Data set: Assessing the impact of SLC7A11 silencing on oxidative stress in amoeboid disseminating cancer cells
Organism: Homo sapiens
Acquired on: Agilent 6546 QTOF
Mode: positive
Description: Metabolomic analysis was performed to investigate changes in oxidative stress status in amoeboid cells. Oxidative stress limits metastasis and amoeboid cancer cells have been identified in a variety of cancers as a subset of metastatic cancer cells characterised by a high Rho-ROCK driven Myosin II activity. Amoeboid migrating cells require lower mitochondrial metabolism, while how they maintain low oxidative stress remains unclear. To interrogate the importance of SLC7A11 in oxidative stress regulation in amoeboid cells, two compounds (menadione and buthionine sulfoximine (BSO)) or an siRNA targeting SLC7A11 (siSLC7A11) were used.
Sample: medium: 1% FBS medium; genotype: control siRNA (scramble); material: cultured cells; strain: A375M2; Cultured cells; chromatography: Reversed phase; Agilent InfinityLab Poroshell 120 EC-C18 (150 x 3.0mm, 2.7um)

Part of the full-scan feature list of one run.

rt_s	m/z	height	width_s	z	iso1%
483	434.027	5.8e4	9	1	16
483	264.081	5.3e4	8	1	12
487	453.317	4.2e4	6	1	35
489	242.099	3.1e6	10	1	11
489	461.209	3.3e5	5	1	21
491	435.179	4.8e4	16	1	18
491	888.250	4.8e4	18	1	49
491	158.034	3.2e4	19	-	-
492	128.070	9.5e4	16	-	-
492	376.116	2.7e4	15	-	-
493	903.214	5.3e4	18	1	41
495	595.189	6.2e4	15	1	27
496	887.248	1.1e5	18	-	-
497	201.068	1.0e6	16	1	10
497	416.111	1.2e5	17	1	23
498	433.138	1.2e7	18	1	23
498	304.095	2.3e6	17	1	15
498	865.268	9.8e5	15	1	41
498	158.026	4.5e5	16	1	7
498	212.037	2.1e5	16	1	12
498	370.105	1.9e5	17	1	21
498	267.079	1.3e5	16	1	15
498	330.111	1.0e5	17	-	-
498	126.054	9.2e4	18	-	-
498	434.249	7.3e4	15	1	34
498	1297.396	7.0e4	9	1	72
498	186.057	4.6e4	16	1	12
498	184.042	3.4e4	16	-	-
498	127.062	2.7e4	16	-	-
499	358.106	1.2e6	16	1	17
499	287.069	5.0e5	17	1	14
499	113.005	1.1e5	16	1	7
499	286.084	5.8e4	10	-	-
499	312.100	4.4e4	16	1	19
499	202.052	3.9e4	17	-	-
499	130.049	3.0e4	17	-	-
499	433.383	2.7e4	16	1	22
500	415.127	6.9e4	17	1	41
500	1041.230	4.2e4	18	1	52
502	1079.177	2.9e4	18	1	44
504	455.119	9.0e5	19	1	18
504	471.087	7.9e4	20	-	-
505	647.047	9.2e4	21	1	21
505	277.078	3.6e4	7	1	12
508	261.130	8.5e4	6	1	14
509	136.061	4.1e4	7	1	7
509	116.941	3.0e4	20	-	-
510	384.771	3.2e4	6	2	51
511	158.960	8.2e4	22	-	-
512	198.940	2.7e4	21	1	16
513	214.917	1.6e5	21	1	2
513	828.086	3.8e4	5	3	80
514	709.932	2.7e4	6	-	-
515	390.880	5.4e4	22	-	-
517	232.153	3.9e5	11	1	14
517	196.907	1.3e5	21	-	-
517	118.920	8.4e4	20	-	-
517	173.080	6.3e4	11	1	11
517	176.970	5.6e4	22	-	-
517	102.925	3.3e4	21	-	-
521	705.938	6.6e4	5	1	11
521	706.655	2.7e4	5	-	-
522	823.592	9.3e4	6	2	50
522	706.081	8.2e4	6	-	-
522	706.224	7.7e4	5	-	-
522	823.425	7.6e4	6	3	123
522	823.926	6.6e4	6	-	-
522	706.367	6.1e4	6	-	-
522	988.108	4.9e4	6	1	15
522	706.510	4.3e4	5	-	-
522	988.309	4.2e4	6	-	-
522	988.509	3.2e4	6	-	-
522	987.909	3.1e4	6	-	-
522	823.258	2.8e4	6	1	75
528	393.972	8.4e4	12	1	12
529	305.156	7.0e4	7	1	16
529	356.013	5.0e4	10	-	-
529	181.075	3.0e4	12	-	-
529	242.043	2.9e4	10	-	-
530	196.027	1.3e5	10	1	10
531	180.063	4.3e6	12	1	8
531	126.054	1.8e6	12	1	8
531	113.023	1.2e6	12	1	6
531	242.033	3.2e5	11	1	11
531	371.991	2.2e5	11	1	10
531	226.055	1.4e5	10	1	21
531	124.990	1.0e5	10	1	7
531	177.054	7.8e4	8	2	19
531	399.106	6.2e4	10	-	-
531	112.039	5.5e4	11	-	-
531	284.009	4.0e4	9	2	18
531	353.980	4.0e4	11	1	14
531	109.013	2.9e4	11	-	-
531	135.970	2.8e4	11	-	-
533	188.070	7.7e5	8	1	12
533	146.059	2.2e5	9	1	10
533	118.065	1.4e5	9	1	9
533	144.080	1.4e5	9	1	13
533	205.096	1.2e5	9	1	12
533	159.091	9.0e4	8	1	13
